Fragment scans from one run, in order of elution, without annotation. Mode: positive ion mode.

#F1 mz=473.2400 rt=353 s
80.949 100.0
431.246 85.6
415.283 61.4
449.258 57.1
413.234 35.6
82.946 31.8
437.258 28.3
395.219 25.3
416.299 20.9
431.723 16.0
467.269 15.2
432.250 14.4
430.396 12.5
468.280 11.7
368.056 10.6
413.115 10.6
422.245 10.3
357.279 9.2
205.163 9.0
414.228 9.0
438.271 9.0
455.287 9.0

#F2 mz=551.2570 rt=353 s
437.264 100.0
438.264 32.1
505.253 30.4
140.067 12.4
158.961 9.2
439.267 9.1
415.281 7.7
506.246 7.5
517.233 7.3
431.270 7.2
183.150 6.8
211.165 5.7
507.219 5.7
413.237 5.2
449.262 5.2
455.266 5.0
438.310 4.9
188.029 4.8
110.070 4.5
464.188 4.3
281.880 4.2
437.385 4.2

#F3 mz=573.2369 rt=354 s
437.259 100.0
505.256 42.1
438.274 31.4
573.239 20.5
507.255 16.2
277.915 12.6
360.338 12.1
216.923 10.7
198.070 10.2
431.254 10.2
166.100 10.0
255.221 9.3
253.048 9.0
491.230 9.0
250.150 8.6
438.198 8.6
181.080 8.3
252.034 8.3
471.231 8.3
503.230 8.1
429.212 7.9
455.275 7.9

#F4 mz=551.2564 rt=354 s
437.267 100.0
438.268 28.3
505.254 25.0
158.964 15.0
449.275 10.2
506.245 10.0
415.266 8.4
429.194 7.8
83.010 6.9
243.101 6.7
435.250 6.6
156.061 6.4
247.160 6.4
111.080 6.0
267.032 5.8
278.915 5.8
194.928 5.7
497.218 5.4
80.947 5.2
435.180 5.1
436.204 5.1
447.509 5.1

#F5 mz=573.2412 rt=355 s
437.263 100.0
438.264 44.1
505.245 17.7
298.900 15.0
158.965 8.7
449.252 7.8
186.954 7.4
417.145 7.0
439.272 7.0
301.210 6.6
573.242 6.1
264.879 5.7
416.307 5.7
409.110 5.5
288.927 5.4
397.270 5.3
427.976 5.3
527.189 5.3
80.948 5.1
525.207 5.1
437.134 5.0
304.913 4.9

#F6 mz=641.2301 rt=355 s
437.264 100.0
438.269 29.3
573.233 26.9
505.251 23.9
139.001 12.6
262.904 11.1
128.861 10.9
415.285 10.5
557.206 10.0
84.045 9.4
443.944 9.0
229.079 8.5
252.884 8.3
449.263 8.3
185.123 8.1
305.916 8.1
366.864 7.9
535.066 7.9
444.377 7.7
226.115 7.5
577.550 7.5
277.045 7.3

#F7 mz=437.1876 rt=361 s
437.191 100.0
125.097 11.8
222.155 10.2
305.138 10.2
182.094 9.5
257.012 9.3
260.060 9.3
276.151 8.6
377.194 7.0
349.160 6.3
303.116 5.8
236.923 4.9

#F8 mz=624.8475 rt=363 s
622.031 100.0
623.031 15.2
540.005 14.1
558.011 5.7
477.991 4.2
393.966 3.9
331.951 3.6
455.990 3.3
413.976 3.2
475.990 3.1

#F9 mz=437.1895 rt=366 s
437.194 100.0
128.957 15.2
96.043 13.0
303.123 13.0
107.967 12.8
130.077 10.6
232.904 9.4
229.868 9.2
145.105 8.2
294.156 7.0

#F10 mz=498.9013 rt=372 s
90.977 100.0
184.072 46.6
158.965 19.9
409.113 19.6
226.948 18.0
105.074 15.3
449.053 13.4
385.145 12.8
437.199 11.7
168.941 11.4
267.049 10.9
269.016 10.9
496.330 9.5
132.988 9.0
234.925 8.4
455.995 8.4
342.942 8.2
209.073 7.9
313.265 7.6
441.313 7.4
343.129 7.1
438.190 5.7

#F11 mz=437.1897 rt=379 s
437.194 100.0
303.123 19.2
194.980 12.6
434.264 11.9
251.163 10.0
121.027 9.1
283.265 8.9
145.098 8.4
164.920 8.4
184.883 8.2
230.941 8.2
253.091 7.9
128.950 7.5
341.322 7.2
375.158 7.2
222.086 7.0
203.091 6.8
330.983 6.1
130.863 5.6
109.103 5.4

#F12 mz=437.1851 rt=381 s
184.888 100.0
241.099 29.6
212.202 28.0
350.836 25.6
84.078 24.8
313.132 18.4

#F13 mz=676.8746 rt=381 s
200.953 100.0
336.928 35.4
264.929 23.3
158.966 20.8
262.922 16.0
446.905 15.3
404.906 12.4
343.008 11.7
437.188 11.3
378.910 11.1
379.803 10.8
161.970 10.6
429.133 10.4
125.096 10.2
472.124 10.2
221.146 9.7
90.979 9.5
304.924 9.5
474.858 9.3
156.140 9.0
199.024 9.0
268.262 9.0

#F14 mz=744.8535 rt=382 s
200.952 100.0
336.924 29.3
268.940 20.5
128.952 17.5
226.938 17.3
405.357 14.5
265.931 11.5
134.990 11.1
666.846 11.1
532.853 10.8
542.953 9.4
121.992 9.2
532.964 9.2
583.206 8.8
407.131 8.5
218.920 8.1
405.917 8.1
409.183 8.1
458.953 7.8
270.957 7.6
322.191 7.6
401.905 7.4

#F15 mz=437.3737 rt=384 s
184.887 100.0
403.343 87.6
385.302 75.3
261.263 61.7
404.323 50.6
371.169 49.4
232.913 46.9
145.100 45.7
397.278 45.7
184.996 44.5
231.055 43.2
142.123 42.0
304.125 40.8
164.935 39.5
284.849 38.3
263.196 37.0
192.941 34.6
376.246 33.3
215.177 29.6

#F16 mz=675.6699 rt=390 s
200.951 100.0
336.929 16.6
264.925 14.0
128.954 13.0
84.090 12.0
339.345 11.4
149.132 11.0
321.309 11.0
338.345 10.6
205.210 10.0
226.954 8.8
362.922 7.1
673.934 6.8
336.134 6.7
157.977 6.1
339.159 6.1
135.116 6.0
184.169 6.0
191.068 6.0
196.979 6.0
247.240 6.0
303.303 5.7

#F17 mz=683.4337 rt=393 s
683.439 100.0
345.240 15.5
241.109 13.6
420.246 13.6
184.984 13.3
200.946 13.3
158.964 11.2
284.342 10.6
90.968 9.1
288.934 8.7
290.054 8.5
550.950 8.5
211.128 8.1
359.029 7.8
284.903 7.6
280.913 7.4
320.867 7.4
417.865 7.4
433.271 7.4
462.897 7.4
530.864 7.4
366.827 7.2

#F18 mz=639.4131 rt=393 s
639.412 100.0
200.948 20.7
438.864 11.3
120.094 9.2
366.906 8.8
272.974 8.3
106.965 7.9
291.160 7.9
311.291 7.9
352.916 7.9
437.280 7.9
581.350 7.9
163.034 7.5
299.199 7.3
301.142 7.3
336.929 7.3
395.166 7.3
246.089 7.1
252.874 7.1
256.960 6.9
232.920 6.5
352.818 6.5

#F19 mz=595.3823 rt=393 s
595.383 100.0
252.876 20.6
184.886 14.5
90.972 13.0
284.919 9.3
320.869 8.8
332.182 8.8
174.952 8.7
251.158 8.0
218.946 7.8
592.403 7.8
321.866 7.5
501.131 7.2
185.080 6.8
593.354 6.7
302.858 6.3
171.055 6.2
200.947 6.2
259.009 6.2
201.076 5.8
509.280 5.8
276.911 5.7

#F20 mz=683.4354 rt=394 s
683.438 100.0
90.976 12.0
345.235 12.0
362.853 10.8
269.097 10.0
488.292 8.7
490.878 8.7
112.998 8.5
313.216 8.5
530.883 8.1
678.930 8.1
236.088 7.7
448.118 7.5
681.261 7.5
158.962 7.3
335.082 7.1
391.215 7.0
394.906 6.6
161.130 6.4
361.234 6.2
593.817 6.2
340.964 6.0

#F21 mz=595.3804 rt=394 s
595.380 100.0
184.887 23.8
320.858 17.5
200.951 15.8
226.951 12.5
252.877 10.4
346.790 8.5
441.233 7.9
262.078 7.7
174.956 7.6
150.052 7.1
456.864 7.1
239.114 6.8
250.172 6.8
352.915 6.0
133.977 5.9
355.073 5.7
529.028 5.7
166.092 5.6
593.361 5.6
158.973 5.3
291.231 5.3

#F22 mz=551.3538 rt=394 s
551.353 100.0
128.953 29.1
548.504 17.2
195.091 11.9
361.004 11.7
381.196 11.2
548.384 10.8
347.786 10.5
155.018 9.8
186.908 9.6
153.924 9.2
213.999 9.2
282.889 8.7
131.083 8.5
198.974 8.5
200.952 8.5
549.323 8.5
137.060 8.2
184.889 8.2
156.074 7.8
300.875 7.8
414.099 7.8

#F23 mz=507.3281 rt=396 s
507.329 100.0
181.081 11.4
266.170 11.2
195.080 11.0
437.279 10.3
437.202 10.1
281.092 9.2
261.224 8.5
415.364 7.6
171.061 7.2
196.010 7.0
437.246 6.7
128.955 6.5
168.034 6.5
174.050 6.5
370.235 6.5
375.228 6.1
438.193 5.8
505.426 5.8
421.232 5.6
184.886 5.4
253.882 5.4

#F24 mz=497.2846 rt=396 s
158.965 100.0
90.977 44.7
429.299 16.4
226.949 12.1
102.125 10.3
260.079 9.5
457.152 9.5
265.117 9.1
159.968 8.9
185.891 8.3
266.862 8.3
349.239 7.9
429.252 7.7
480.449 7.5
271.146 7.3
483.330 7.3
83.058 7.1
432.287 7.1
437.254 7.1
227.952 6.9
451.422 6.9
193.119 6.5

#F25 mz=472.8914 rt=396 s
200.951 100.0
429.297 15.0
471.370 9.8
230.250 9.3
471.299 9.1
470.399 8.9
266.983 8.4
389.183 8.2
201.956 7.7
336.917 7.0
337.355 7.0
405.165 6.8
130.972 6.6
403.229 6.1
226.948 5.7
202.042 5.5
453.194 5.5
335.379 4.8
200.999 4.5
339.333 4.5

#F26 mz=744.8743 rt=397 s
200.952 100.0
336.927 33.1
404.906 14.0
226.952 8.0
358.843 7.5
448.872 7.3
464.751 7.1
504.884 7.1
90.976 6.8
158.963 6.8
492.751 6.8
484.763 6.6
556.921 6.6
438.194 6.4
125.095 6.2
197.127 6.2
472.895 6.2
585.189 6.2
128.952 6.1
375.189 6.1
423.188 5.9
521.247 5.7

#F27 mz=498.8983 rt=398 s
158.964 100.0
90.977 82.9
226.950 81.2
429.295 36.9
83.061 24.9
184.901 17.6
121.104 16.3
163.825 14.1
222.077 12.3
456.225 11.6
295.938 10.6
465.235 10.6
159.963 9.5
156.988 9.3
427.280 8.8
181.045 8.5
357.143 8.3
497.268 8.3
187.036 8.0
241.121 8.0
373.241 8.0
497.301 8.0

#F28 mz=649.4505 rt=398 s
649.452 100.0
174.952 12.0
377.246 12.0
310.838 9.4
326.920 6.9
87.046 6.8
142.031 6.5
315.194 6.5
184.891 6.3
311.214 6.1
359.835 6.1
378.243 6.1
318.956 5.9
90.980 5.8
360.909 5.8
367.204 5.6
290.887 5.5
344.226 5.5
128.954 5.2
372.281 5.2
374.904 5.2
200.954 4.9

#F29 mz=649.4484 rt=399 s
649.446 100.0
174.954 21.7
90.977 12.5
124.970 9.4
419.318 8.8
184.887 8.4
602.780 8.1
83.062 7.7
310.898 7.3
345.227 7.3
546.853 7.3
647.154 7.2
335.211 7.0
380.861 7.0
646.452 7.0
251.141 6.8
314.876 6.8
402.837 6.6
158.962 6.4
201.957 5.9
226.945 5.9
419.233 5.9

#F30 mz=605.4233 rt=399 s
200.951 100.0
605.424 84.8
226.950 13.1
336.930 8.3
602.471 5.4
128.952 4.9
307.160 4.8
251.087 4.6
419.276 4.5
200.863 4.3
227.126 4.3
224.876 4.1
353.832 3.8
379.654 3.7
383.034 3.7
292.942 3.6
362.915 3.6
391.869 3.4
431.225 3.4
218.918 3.3
296.251 3.2
316.194 3.1

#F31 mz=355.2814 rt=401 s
355.280 100.0
164.154 11.2
184.885 11.2
213.168 9.5
182.127 8.7
271.116 7.5
181.119 7.3
229.146 7.3
80.948 6.9
90.973 6.7
272.020 6.1
315.184 5.9
133.082 5.3
353.224 5.3
315.270 4.7
329.086 4.5

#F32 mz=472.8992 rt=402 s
200.953 100.0
134.024 18.2
273.199 12.3
213.131 10.9
295.899 10.9
262.861 10.7
135.002 9.7
470.479 9.7
223.163 9.4
280.158 9.4
410.304 9.2
184.887 9.0
157.006 8.5
414.193 7.7
221.151 7.5
265.136 7.3
291.141 7.3
212.164 7.0
345.243 6.8
245.178 6.3
314.938 6.1
471.332 5.8

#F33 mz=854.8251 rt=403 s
378.916 100.0
310.925 79.7
446.898 34.2
90.976 33.7
379.914 25.6
242.937 23.8
158.959 19.8
174.958 19.8
200.947 19.8
514.880 16.5
320.862 15.2
362.929 14.7
336.935 13.9
785.058 13.9
163.037 13.4
337.930 13.4
447.892 13.4
311.928 12.2
89.059 11.9
792.076 11.6
351.163 11.4
645.459 10.9

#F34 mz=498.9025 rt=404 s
90.976 100.0
226.948 76.0
158.962 64.6
496.826 28.8
496.326 26.7
184.887 20.0
497.263 16.4
479.282 13.5
437.210 10.7
163.000 10.1
363.301 9.9
252.873 9.7
480.303 9.5
497.304 9.1
283.266 8.8
403.178 8.8
160.950 8.4
84.065 8.0
311.292 8.0
381.301 8.0
453.195 8.0
453.248 8.0

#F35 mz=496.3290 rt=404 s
158.962 100.0
226.950 86.1
90.974 36.8
496.331 33.1
494.259 9.7
83.060 9.3
299.197 8.1
493.277 7.8
346.322 7.2
435.257 6.8
230.258 6.5
461.799 6.2
255.129 5.8
311.295 5.6
493.356 5.5
432.308 5.3
226.877 5.2
239.243 5.2
427.281 5.2
441.301 5.2
244.845 5.0
336.248 5.0

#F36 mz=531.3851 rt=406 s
531.388 100.0
90.976 25.4
158.965 12.6
207.973 7.7
347.792 7.0
200.951 6.2
433.281 5.8
162.027 5.6
348.803 5.5
461.333 5.5
235.113 5.2
226.950 4.9
323.116 4.9
198.969 4.7
284.838 4.7
460.302 4.7
463.351 4.7
184.889 4.5
256.958 4.4
256.263 4.3
312.198 4.3
262.869 4.1

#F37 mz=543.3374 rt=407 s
200.952 100.0
407.240 77.0
256.263 28.9
311.294 22.3
476.298 20.1
540.535 13.6
408.238 13.4
485.114 10.1
226.875 8.6
541.536 8.1
284.294 6.2
201.955 6.1
232.136 5.9
336.929 5.8
226.947 5.6
477.309 5.6
312.304 5.4
365.805 4.7
468.445 4.6
158.960 4.3
128.957 4.2
258.270 4.1

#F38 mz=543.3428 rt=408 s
200.951 100.0
407.238 89.6
543.342 33.9
311.297 26.6
256.259 26.0
540.533 20.2
408.241 18.5
476.297 17.1
283.257 16.5
294.865 13.1
184.886 10.7
541.543 10.3
312.302 8.7
336.925 8.1
226.877 7.6
226.950 7.6
88.076 7.3
388.852 6.6
284.081 6.4
185.897 5.1
221.079 5.0
232.135 4.9

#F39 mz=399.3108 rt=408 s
399.311 100.0
128.959 8.3
311.294 6.4
278.052 5.7
223.088 5.1
262.104 4.9
191.181 4.4

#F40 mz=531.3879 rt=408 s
531.390 100.0
283.263 47.1
158.963 44.6
226.949 37.9
284.266 22.8
200.947 18.8
235.127 14.9
349.181 11.7
201.128 11.0
128.005 10.8
352.140 10.6
325.149 9.7
268.262 9.2
496.824 9.0
401.311 8.7
264.998 8.3
426.247 8.0
297.087 7.8
403.236 7.8
258.987 7.6
284.850 7.6
515.178 7.6

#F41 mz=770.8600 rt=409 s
226.950 100.0
90.976 16.5
430.916 16.2
362.923 15.0
158.962 11.1
362.852 8.1
294.942 7.0
374.310 5.9
294.860 5.8
519.046 5.6
373.227 5.2
264.938 5.0
200.925 4.6
174.960 4.5
742.126 4.5
438.200 4.4
679.796 4.3
200.949 4.1
366.981 4.1
427.119 4.1
480.192 4.1
726.038 3.8

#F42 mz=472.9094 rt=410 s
200.950 100.0
471.331 51.9
407.241 19.2
236.952 13.5
127.097 13.2
330.258 13.2
290.824 12.3
295.108 12.0
185.900 11.5
387.319 11.5
403.327 10.3
111.078 9.7
111.117 9.2
301.229 9.2
417.368 8.9
418.219 8.3
262.869 7.7
415.259 7.7
420.234 6.9
201.128 5.7

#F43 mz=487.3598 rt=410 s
487.359 100.0
485.109 16.8
484.476 10.4
228.232 7.4
462.294 6.9
438.263 6.3
217.080 4.6
177.015 4.2
426.978 4.2
283.272 3.9
184.887 3.8
216.921 3.7
284.813 3.6
83.059 3.5
226.947 3.5
148.978 3.4
363.210 3.4
80.946 3.3
257.269 3.3
439.257 3.3
333.240 3.0
485.338 3.0

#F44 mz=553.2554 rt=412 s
553.257 100.0
419.189 11.2
550.633 6.9
437.259 3.6
551.627 3.4
415.287 3.2
420.199 2.8
280.969 2.7
128.957 2.4
346.791 2.3
353.277 2.3
181.080 2.2
257.098 2.1
311.292 2.1
90.976 2.0
242.934 2.0
283.254 2.0
438.257 2.0
385.146 2.0
474.885 1.9
238.929 1.9
220.929 1.8

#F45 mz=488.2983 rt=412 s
488.302 100.0
213.033 9.6
158.964 8.4
312.318 8.4
162.906 7.2
467.836 6.5
90.983 6.2
353.263 6.2
320.854 5.9
147.003 5.8
250.115 5.8
471.349 5.5
354.266 5.1
439.277 4.8
184.891 4.7
216.923 4.5
358.154 4.5
434.250 4.5
306.164 4.4
357.147 4.4
433.229 4.0
475.367 4.0

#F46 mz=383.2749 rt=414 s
383.273 100.0
291.157 9.3
177.008 8.1
109.098 6.9
137.135 6.9
213.110 6.4
128.951 6.2
315.152 6.2
258.131 5.9
109.051 5.7
226.004 5.7
184.891 5.6
323.106 4.4
315.193 4.1
226.111 3.5

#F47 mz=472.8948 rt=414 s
471.329 100.0
200.953 71.2
129.962 11.5
221.084 11.1
400.305 9.5
128.950 9.4
240.237 8.8
452.385 8.0
203.066 7.8
235.023 7.2
301.081 7.1
429.331 6.4
315.141 6.2
202.956 6.0
179.180 5.8
407.195 5.8
250.175 5.7
223.981 5.5
201.955 4.9
286.259 4.6
281.095 3.9

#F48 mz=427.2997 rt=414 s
427.301 100.0
90.976 80.1
158.963 68.1
226.947 10.8
230.050 10.6
184.886 10.2
357.141 9.3
425.278 7.5
253.097 6.3
121.060 6.1
91.978 5.7
363.337 5.5
222.986 5.4
240.228 5.2
224.876 5.1
247.101 5.1
255.135 4.9
301.139 4.9
331.174 3.4
365.233 3.4
371.043 3.1

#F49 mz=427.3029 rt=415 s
90.977 100.0
158.963 51.6
427.302 42.0
226.952 41.8
425.290 13.4
358.158 9.1
184.887 6.0
311.291 5.5
315.122 5.5
189.013 5.3
313.132 5.3
83.060 5.2
338.344 4.7
212.116 4.5
227.028 4.5
301.142 4.3
357.153 4.0
242.915 3.9
210.188 3.8
367.225 3.8
242.847 3.5
222.972 3.3

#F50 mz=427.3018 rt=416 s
90.976 100.0
427.302 70.8
158.963 64.7
357.151 9.9
425.284 9.9
226.949 9.3
169.036 5.4
386.171 5.3
185.889 4.9
121.064 4.8
156.171 4.8
128.115 4.7
290.952 4.5
241.119 4.2
151.071 3.7
224.873 3.7
301.141 3.7
242.989 3.6
190.021 3.5
184.897 3.4
315.123 3.4
294.937 3.1

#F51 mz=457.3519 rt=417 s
457.347 100.0
184.886 21.1
252.877 11.8
118.967 9.0
104.995 8.8
124.935 8.0
175.054 7.8
319.160 7.8
142.950 7.6
221.112 7.4
382.212 7.4
318.138 7.2
320.859 7.0
253.872 6.6
402.305 6.6
360.186 6.4
455.225 6.2
263.864 6.0
399.173 5.8
232.926 5.6
259.032 5.6
302.905 5.4

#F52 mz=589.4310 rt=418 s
589.423 100.0
184.891 26.4
252.877 23.4
320.863 14.3
250.180 13.5
587.547 12.5
252.090 12.1
554.880 8.6
249.915 7.9
381.307 7.9
392.279 7.9
477.772 7.7
586.376 7.5
524.964 7.3
196.107 7.1
389.848 7.1
319.162 7.0
137.134 6.4
182.879 6.4
90.974 6.2
201.959 6.0
388.853 6.0

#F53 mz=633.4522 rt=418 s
226.950 100.0
633.459 49.1
90.977 32.1
158.963 31.6
294.865 20.4
362.855 8.2
174.960 6.9
226.872 6.6
184.888 6.2
519.398 4.8
92.976 4.6
565.394 4.6
172.978 4.3
560.297 4.3
145.012 4.2
430.847 4.2
193.084 4.1
182.893 3.9
301.109 3.9
329.221 3.9
363.017 3.7
452.902 3.7

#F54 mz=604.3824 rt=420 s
604.382 100.0
200.952 27.7
602.360 5.3
548.326 5.0
226.951 2.6
202.955 2.4
549.317 2.3
476.288 1.8
128.952 1.5
601.448 1.5
602.469 1.4
284.849 1.3
546.320 1.3
598.408 1.3
534.249 1.2
158.963 1.2
452.956 1.2
563.144 1.1
400.843 1.0
519.286 1.0
163.909 1.0
493.257 1.0

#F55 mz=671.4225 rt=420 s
671.426 100.0
200.952 64.4
407.244 34.7
128.953 23.1
360.214 19.2
605.379 18.9
604.385 18.6
158.961 18.0
336.923 14.1
264.919 12.2
90.976 11.7
226.950 11.2
283.266 10.9
468.982 8.6
424.267 7.7
667.795 7.7
138.092 7.5
143.116 7.5
466.953 7.2
602.370 7.2
398.033 7.0
456.892 7.0

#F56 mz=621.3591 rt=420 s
621.361 100.0
540.003 63.5
226.952 18.4
619.427 15.8
477.992 15.0
475.996 13.5
558.026 11.9
373.964 11.8
200.951 11.6
558.010 11.3
158.964 10.7
393.976 8.0
216.938 7.6
351.958 7.4
565.285 7.4
291.946 6.8
413.969 6.7
415.973 6.5
455.986 5.9
456.007 5.9
174.958 5.9
521.300 5.4

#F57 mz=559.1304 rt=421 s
559.128 100.0
90.977 8.2
158.964 6.4
80.951 6.1
299.047 6.0
287.010 5.3
168.001 5.0
226.950 5.0
458.233 4.1
200.956 4.0
311.297 4.0
148.984 3.8
195.068 3.8
227.040 3.6
203.064 3.2
405.165 3.2
288.150 3.0
465.297 3.0
190.936 2.8
192.065 2.8
107.968 2.4
283.264 2.4

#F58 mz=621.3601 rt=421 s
621.360 100.0
540.009 17.5
477.995 9.7
522.315 9.5
558.026 8.2
393.971 7.9
619.404 6.2
245.936 6.0
268.980 5.0
521.311 4.9
520.304 4.6
455.978 4.0
519.305 3.9
476.020 3.8
331.966 3.7
216.941 3.6
269.941 3.4
413.978 3.4
618.144 3.4
541.012 3.3
148.952 3.3
442.881 3.3

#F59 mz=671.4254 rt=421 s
407.241 100.0
604.388 67.5
671.424 62.7
360.212 55.2
200.952 29.9
361.221 23.5
605.389 22.9
669.425 16.9
158.963 14.8
408.244 13.8
602.376 11.8
177.092 7.3
226.948 7.3
279.153 6.2
310.938 5.9
128.953 5.8
264.925 5.7
301.214 5.6
668.545 5.6
407.437 5.1
198.089 4.9
549.334 4.8

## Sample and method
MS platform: maXis
Study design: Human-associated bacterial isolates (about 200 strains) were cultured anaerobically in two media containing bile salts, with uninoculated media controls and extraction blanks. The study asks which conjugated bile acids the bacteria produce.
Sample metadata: strain: Propionibacterium acnes SK182; time: 72 h anaerobic incubation; method: polar C18 reverse phase, positive ESI, maXis Q-ToF; medium: reinforced clostridial medium with bile salts; run type: medium control; extract: methanol
Title: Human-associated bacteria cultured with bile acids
